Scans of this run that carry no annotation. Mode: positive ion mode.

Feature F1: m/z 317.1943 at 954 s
67.0541=8
71.0526=5
81.0707=13
95.0859=5
105.0716=8
109.1034=8
137.0586=13
145.0974=5
151.0789=29
152.0785=6
159.0789=25
163.0766=8
173.0967=30
177.0888=54
178.0984=5
187.1093=9
189.0903=9
191.1060=100
192.1081=8
199.1123=8
201.0883=6
205.1203=15
217.1218=6
219.1352=8
229.1278=5
231.1476=8
243.1370=7
245.1466=8

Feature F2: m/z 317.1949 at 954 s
71.0496=15
81.0734=12
95.0881=9
109.0991=10
137.0575=15
143.0798=9
145.0990=11
151.0762=18
159.0821=11
163.0755=7
171.1101=11
172.1211=5
173.0962=21
174.0998=8
177.0906=50
178.0910=7
187.1116=7
189.0886=6
191.1060=100
192.1106=13
201.0918=5
203.1030=6
205.1218=25
207.1051=7
217.1123=6
239.1403=8
245.1570=6
260.1809=6

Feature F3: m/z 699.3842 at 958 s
173.0814=7
205.0942=19
221.0820=18
257.1675=8
267.1837=9
269.1891=28
270.1928=6
271.1337=24
273.1515=31
285.1883=20
289.1636=7
291.1635=13
295.1690=6
301.1746=17
313.1777=100
314.1829=29
315.1883=9
331.1915=86
332.1912=24
333.2050=46
334.2049=9
349.2005=15
351.2099=8
647.3516=7
664.4085=7
681.3893=18
682.3876=9
682.4358=13

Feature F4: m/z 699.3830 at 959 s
205.0866=10
221.0829=15
268.1938=4
269.1920=29
271.1331=23
272.1339=7
273.1556=25
274.1520=5
285.1878=18
289.1504=7
291.1608=11
295.1688=6
301.1790=13
313.1791=100
314.1824=23
315.1885=13
331.1886=91
332.1913=21
333.2086=37
334.2167=13
349.2033=22
351.2196=16
351.2755=4
352.2257=5
645.3731=8
646.3694=6
681.3958=14
682.4079=14

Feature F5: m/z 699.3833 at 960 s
189.0863=4
205.0868=7
207.0558=4
221.0817=21
257.1229=6
269.1862=19
270.1924=4
271.1342=14
273.1483=29
274.1512=9
285.1844=21
286.1850=6
291.1559=7
295.1678=6
301.1767=7
313.1806=100
314.1871=21
315.1897=9
331.1897=89
332.1938=18
333.2050=51
334.2114=10
349.2002=17
350.2269=4
351.2138=8
627.3665=5
681.3956=10
682.4003=11

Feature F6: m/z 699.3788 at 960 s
205.0831=10
221.0820=20
229.1547=5
257.1145=8
259.1333=6
269.1902=31
270.1927=8
271.1368=28
273.1471=27
274.1584=8
275.1607=7
285.1817=19
286.1798=6
291.1622=11
295.1712=9
301.1717=13
313.1790=100
314.1806=22
315.1957=8
331.1905=99
332.1910=22
333.2054=58
334.2066=19
349.1995=27
351.2157=13
645.3915=6
681.3931=18
682.4066=15

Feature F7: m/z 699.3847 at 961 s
205.0844=11
217.0817=6
221.0806=26
259.1344=8
269.1873=30
270.1879=6
271.1311=34
272.1365=8
273.1488=32
285.1846=19
286.1845=6
289.1433=7
291.1578=10
295.1646=13
301.1819=9
313.1818=94
314.1810=22
315.1977=9
331.1899=100
332.1925=22
333.2058=46
334.2050=22
349.2101=21
350.2136=8
351.2275=11
587.3331=6
681.4008=13
682.4023=11

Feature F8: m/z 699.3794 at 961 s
203.0666=9
205.0874=8
221.0861=19
257.1756=6
269.1895=21
270.1930=6
271.1285=32
273.1492=28
274.1685=8
285.1825=26
286.1895=11
291.1567=8
301.1811=11
313.1776=100
314.1786=29
315.1903=12
331.1898=90
332.1966=37
333.2074=74
334.2070=15
349.2035=26
349.2520=8
350.2054=9
351.2173=14
627.3689=9
645.3547=8
681.3920=19
682.4026=13

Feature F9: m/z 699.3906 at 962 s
205.0866=7
221.0844=18
229.1679=7
243.0931=7
269.1873=30
271.1308=18
273.1490=33
274.1394=14
285.1818=35
291.1583=8
295.1650=6
303.2000=10
313.1795=100
314.1807=13
315.2079=13
331.1890=100
332.1921=16
333.2019=60
334.2053=16
349.2005=23
350.2012=9
350.3268=6
351.2194=20
589.3340=6
645.3845=11
663.3623=7
681.3860=17
682.3845=7

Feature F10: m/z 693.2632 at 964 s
346.1746=14
383.1249=15
490.5568=16
533.2571=14
657.2856=25
675.2729=100
675.4161=18
676.2869=59
676.3833=15

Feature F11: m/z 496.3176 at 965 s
104.1055=54
184.0735=100
185.0778=6
185.1143=4
333.2050=4
478.3065=7

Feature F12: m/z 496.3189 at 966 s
60.0842=3
86.0986=5
104.1075=52
105.1112=3
124.9938=3
147.0399=3
184.0734=100
185.0748=7
258.1107=4
313.2647=4
478.3208=7

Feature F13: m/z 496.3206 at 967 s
86.0965=3
104.1072=65
105.1085=4
124.9988=3
181.0508=2
184.0728=100
185.0733=7
227.2166=2
258.1036=5
313.2720=6
478.3427=8

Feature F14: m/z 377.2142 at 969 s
109.0979=5
147.0796=4
148.0791=4
159.0880=4
161.0958=12
173.1032=3
175.1134=5
187.0809=9
189.1287=16
190.1458=4
191.0756=13
201.0910=8
201.1284=12
205.0856=100
206.0887=13
211.1436=4
215.1376=10
219.0983=14
226.1291=3
229.1581=18
239.1512=3
243.1709=9
244.1751=8
257.1941=6
271.2048=5
281.2024=5
299.2015=24
300.2112=6

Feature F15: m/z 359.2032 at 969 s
132.0578=6
147.0825=11
159.0776=8
161.0981=38
173.0945=11
175.0708=11
175.1099=7
177.0528=9
187.0712=17
187.1095=15
189.0915=12
191.0742=16
201.0946=13
201.1260=10
205.0846=100
206.1019=13
215.1443=18
219.1081=11
229.1591=16
231.1446=6
233.1166=5
243.1366=6
243.1738=12
244.1822=6
257.1932=7
271.1978=11
281.1927=7
299.2063=10

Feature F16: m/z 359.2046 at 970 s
145.0633=5
147.0799=9
159.0858=14
161.0655=8
161.0947=32
162.0986=5
163.1020=5
173.0997=6
175.1109=8
187.0775=19
187.1096=19
189.0916=9
191.0701=22
201.0989=8
201.1220=12
205.0858=100
206.0923=22
215.1413=16
219.1045=6
229.1232=12
229.1577=10
230.1559=5
239.1453=5
243.1431=8
243.1648=9
244.1665=5
257.1897=8
299.2078=8

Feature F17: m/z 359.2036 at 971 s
71.0843=8
143.0923=7
147.0783=7
159.0815=8
161.0949=47
162.0980=9
171.0852=7
173.0950=15
175.1108=8
177.0837=6
187.0792=17
187.1054=23
188.0751=8
189.0885=6
189.1228=10
191.0692=19
201.0990=9
201.1360=11
202.1307=6
205.0858=100
206.0867=12
215.1449=12
219.0977=13
225.1234=7
229.1204=10
229.1566=13
243.1388=7
257.1909=10

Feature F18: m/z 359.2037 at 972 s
133.0630=4
147.0817=8
159.0849=5
161.0957=37
162.0972=5
173.0599=6
173.0969=11
175.1092=10
177.0568=7
185.1050=5
187.0762=17
188.0801=7
188.1113=5
189.0928=10
191.0700=16
201.0959=8
201.1249=12
205.0863=100
206.0917=14
215.1065=9
215.1459=10
219.1050=6
229.1534=12
243.1387=6
243.1705=8
257.1874=6
281.1898=5
299.2014=7

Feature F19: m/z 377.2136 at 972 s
147.0789=3
159.0795=6
161.0944=12
173.0973=3
175.1081=5
187.0757=7
187.1211=5
189.0957=4
191.0712=13
201.0918=4
201.1250=9
205.0859=100
206.0884=13
215.1048=3
215.1420=6
216.1486=3
219.0981=10
225.1178=2
229.1590=13
243.1691=10
257.1895=8
261.1353=3
271.2084=5
281.1841=2
299.2007=22
300.1986=4
317.2209=4
318.2278=4

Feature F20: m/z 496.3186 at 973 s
86.0965=10
104.1073=84
105.1097=6
124.9994=4
184.0734=100
185.0739=8
258.1083=2
313.2729=3
478.3272=6
479.3213=4

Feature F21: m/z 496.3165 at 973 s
86.0963=7
104.1076=86
105.1096=5
184.0738=100
185.0769=5
313.2691=2
478.3286=6

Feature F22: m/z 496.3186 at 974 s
86.0965=6
104.1071=70
105.1093=3
184.0734=100
185.0815=7
186.0814=2
313.2734=4
478.3287=5

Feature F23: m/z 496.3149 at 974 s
86.0967=5
104.1073=94
105.1104=7
184.0737=100
185.0818=5
258.1122=6
313.2741=5
478.3311=6
478.4053=3

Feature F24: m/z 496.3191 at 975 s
86.0960=8
104.1081=68
105.1074=5
124.9942=2
184.0734=100
185.0739=5
258.1111=4
313.2704=2
478.3334=9

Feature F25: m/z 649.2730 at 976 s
284.2113=100
333.2021=59
519.1501=65
543.2684=75
647.2837=63

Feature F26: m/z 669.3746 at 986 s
325.0594=5
353.0988=6
391.1114=8
393.1352=6
403.1509=4
403.2601=5
481.2148=19
481.3038=9
482.2353=7
503.2441=24
504.2539=12
505.2742=7
507.2903=5
521.2501=100
522.2491=34
522.3286=17
522.4538=5
523.2564=25
535.2568=9
541.4297=4
615.3716=8
633.3784=51
634.3774=32
634.4989=10
635.3832=7
643.9717=5
651.3915=18
652.3894=10

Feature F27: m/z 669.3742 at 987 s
109.1001=3
179.1810=2
325.0611=3
353.1076=2
391.1275=6
403.1652=2
437.1689=2
463.2100=3
481.2241=13
482.2182=4
503.2422=21
504.2435=5
505.2597=7
521.2559=100
522.2565=38
523.2654=14
523.3419=5
524.2758=3
535.2809=2
615.3764=7
616.3707=4
633.3800=50
633.5796=3
634.3781=20
635.3811=5
651.3919=13
652.3898=10
653.4006=3

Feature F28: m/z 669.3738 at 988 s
123.1183=2
391.1193=6
463.2144=4
467.2159=2
481.2190=12
482.2172=4
503.2428=17
504.2438=6
505.2579=4
507.2419=3
521.2520=100
522.2571=26
523.2636=14
524.2716=5
535.2726=3
615.3675=8
616.3779=3
633.3807=49
634.3786=23
635.3828=5
651.3876=15
652.3942=6
653.3842=2

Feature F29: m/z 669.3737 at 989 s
353.1007=3
391.1167=4
437.2006=2
463.2106=2
481.2229=11
482.2244=3
503.2429=15
504.2433=4
505.2527=4
507.2343=3
521.2534=100
522.2571=32
523.2603=13
524.2770=4
535.2726=3
615.3668=7
616.3659=3
633.3766=47
634.3786=19
635.3843=5
651.3923=12
652.3929=7

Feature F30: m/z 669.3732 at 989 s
391.1147=6
463.2100=4
481.2252=13
482.2236=5
503.2380=18
504.2428=6
505.2535=7
506.2588=3
507.2367=3
521.2531=100
522.2559=36
523.2648=15
524.2662=4
535.2613=3
577.3232=2
615.3611=6
616.3671=4
633.3793=51
634.3818=20
635.3881=5
651.3842=16
652.3877=7

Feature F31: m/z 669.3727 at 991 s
351.0951=3
391.1195=5
392.1355=2
455.2117=2
463.2089=3
481.2229=15
482.2229=4
503.2422=18
504.2564=4
505.2496=5
507.2214=2
521.2522=100
522.2576=41
523.2642=12
524.2653=4
535.2581=2
577.3105=3
615.3659=8
616.3705=3
633.3771=46
634.3779=22
635.3973=5
635.4694=2
651.3879=16
652.3903=8

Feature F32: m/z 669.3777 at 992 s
391.1275=5
403.1515=2
481.2204=17
482.2165=5
503.2478=12
504.2485=7
505.2637=6
506.2746=3
507.2471=3
521.2531=100
522.2528=36
523.2681=13
524.2585=4
577.3195=3
615.3632=7
616.3615=3
633.3776=48
634.3775=22
635.3848=3
651.3832=17
652.3985=8
652.4882=2

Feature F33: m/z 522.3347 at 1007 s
86.0956=13
104.1088=74
184.0739=100
258.1285=6
504.3446=5
505.3228=5

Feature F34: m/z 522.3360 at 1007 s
104.1069=86
105.1098=7
184.0742=100
185.0823=11
504.3292=12

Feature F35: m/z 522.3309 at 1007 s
86.0957=7
104.1072=81
164.1351=5
184.0736=100
185.0758=9
258.1144=5
339.3528=5
504.3379=6

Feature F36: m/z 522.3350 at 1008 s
86.0932=7
104.1068=68
184.0735=100
185.0773=5
321.0589=5
504.3386=8
504.3810=8
504.4377=5
505.3701=8

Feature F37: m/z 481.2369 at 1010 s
119.0484=6
147.0430=100
148.0502=18
149.0469=4
205.0859=12
206.0812=4

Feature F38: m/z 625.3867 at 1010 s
81.0682=9
95.0891=10
109.1028=12
123.1166=24
179.1821=18
195.1725=11
287.0945=17
290.7559=10
325.1037=10
327.1232=9
367.1539=40
429.2403=11
437.2333=25
438.2318=13
439.2345=9
455.2391=53
477.2680=12
478.3009=9
479.2822=43
495.2729=100
496.2710=34
497.2856=22
498.2957=12
589.3871=31
590.3831=18
607.3940=58
608.4137=25
609.4008=10

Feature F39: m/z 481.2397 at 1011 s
91.0517=13
147.0445=100
148.0491=14
165.0493=6
205.0851=15
219.1188=4
413.7194=4

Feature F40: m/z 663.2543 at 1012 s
283.1828=26
315.2565=34
333.2094=34
515.1641=33
555.2781=29
627.2573=26
628.3100=28
645.2690=100
645.3260=87
646.2710=54
647.3099=35

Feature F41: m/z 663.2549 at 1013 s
221.0851=25
297.1756=17
299.1951=20
515.1243=18
627.2541=16
645.2751=100
646.2877=37
646.4298=18
647.3368=16
661.2886=18

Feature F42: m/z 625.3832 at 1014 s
81.0674=9
95.0870=10
109.1009=18
123.1172=20
179.1811=19
273.0772=9
285.0692=9
287.0959=13
327.1220=17
367.1572=44
368.1631=12
411.2115=11
429.2297=9
437.2300=30
438.2305=12
455.2410=47
456.2487=18
477.2598=22
478.2607=9
479.2775=32
480.2845=12
495.2744=100
496.2729=32
497.2831=23
589.3851=50
590.3879=21
607.4033=78
608.4052=34

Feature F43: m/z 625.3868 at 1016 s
81.0691=17
109.1031=22
123.1176=18
179.1771=27
285.0714=18
287.0884=15
301.1038=12
325.1043=8
327.1289=17
367.1545=59
368.1562=19
411.2136=11
437.2302=47
438.2425=12
455.2427=56
456.2452=11
477.2622=24
479.2796=47
480.2771=12
481.2674=10
495.2747=100
496.2729=37
497.2831=32
571.3923=20
589.3868=57
590.3979=29
607.3924=94
608.3944=40

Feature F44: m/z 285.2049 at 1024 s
69.0665=8
91.0504=6
97.1024=6
107.0829=6
109.0993=14
121.0647=17
135.0809=17
147.0804=10
158.0681=10
159.0858=8
161.0949=22
167.0820=5
173.0993=56
174.1019=10
175.1089=50
176.1198=11
177.1191=5
186.1067=9
187.1121=27
188.1387=6
189.1286=8
201.1305=19
203.1323=6
215.1465=12
228.1364=6
229.1573=100
230.1598=11

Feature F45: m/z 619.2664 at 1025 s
218.1539=77
489.1414=87
601.2827=100

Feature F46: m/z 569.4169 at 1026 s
171.0753=15
175.1161=27
189.1235=32
203.1384=12
215.1419=50
216.1396=12
229.1631=100
230.1567=16
243.1780=28
283.2090=35
285.2253=30
289.9682=13
299.2337=36
457.3212=12
458.2957=13
485.3409=14

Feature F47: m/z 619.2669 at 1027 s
415.2503=44
489.1592=59
601.2754=100
601.3585=56
602.3024=74

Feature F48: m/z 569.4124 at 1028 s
69.0773=10
161.1047=18
173.0975=15
175.1107=38
189.1261=16
215.1427=45
216.1513=14
227.1367=14
229.1576=100
230.1559=24
231.1705=19
241.1567=12
243.1753=24
243.2358=12
255.1637=10
257.2034=11
283.2082=46
284.2075=11
285.2202=26
299.2412=29
311.2282=10
379.1223=11
401.2972=13
445.3051=10
457.2890=17
513.3721=15
523.4190=10

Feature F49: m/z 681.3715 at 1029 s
95.0965=17
191.0785=18
193.2416=19
207.0755=19
221.0785=95
259.1508=21
283.2124=16
285.1895=25
313.1796=85
315.2008=40
317.1986=18
331.1785=23
333.2043=100
334.1931=18
351.2081=20
378.1788=16
406.0009=18
627.3541=21
645.3720=34
664.3965=18

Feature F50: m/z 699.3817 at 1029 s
221.0769=39
269.1965=10
270.2108=7
271.1385=11
273.1448=26
274.1764=7
285.1804=9
291.1517=7
313.1817=75
314.1806=17
315.1992=23
316.1882=11
331.1920=41
332.1950=11
333.2061=100
334.2040=22
334.2696=11
347.1768=8
349.2004=11
350.2249=9
351.2193=16
645.3663=18
646.3634=12
663.3745=17
663.4904=12
664.3751=13
681.4058=47
682.3934=28

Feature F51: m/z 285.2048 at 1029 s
67.0518=6
69.0709=11
81.0716=5
83.0810=6
95.0837=8
109.1001=19
121.0649=11
135.0827=13
145.0656=6
145.0983=10
146.0695=4
147.0868=7
158.0749=5
159.0804=17
160.0891=6
161.0972=40
162.0954=7
173.0951=38
174.1025=12
175.1110=84
176.1200=10
187.1093=26
188.1122=9
201.1268=6
215.1419=22
215.2016=5
229.1575=100
230.1635=15

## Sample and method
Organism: Eremophila undulata
Acquired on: micrOTOF-Q II
Material: leaf extract
Setting: eremean
Phylogenetic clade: h14
Study: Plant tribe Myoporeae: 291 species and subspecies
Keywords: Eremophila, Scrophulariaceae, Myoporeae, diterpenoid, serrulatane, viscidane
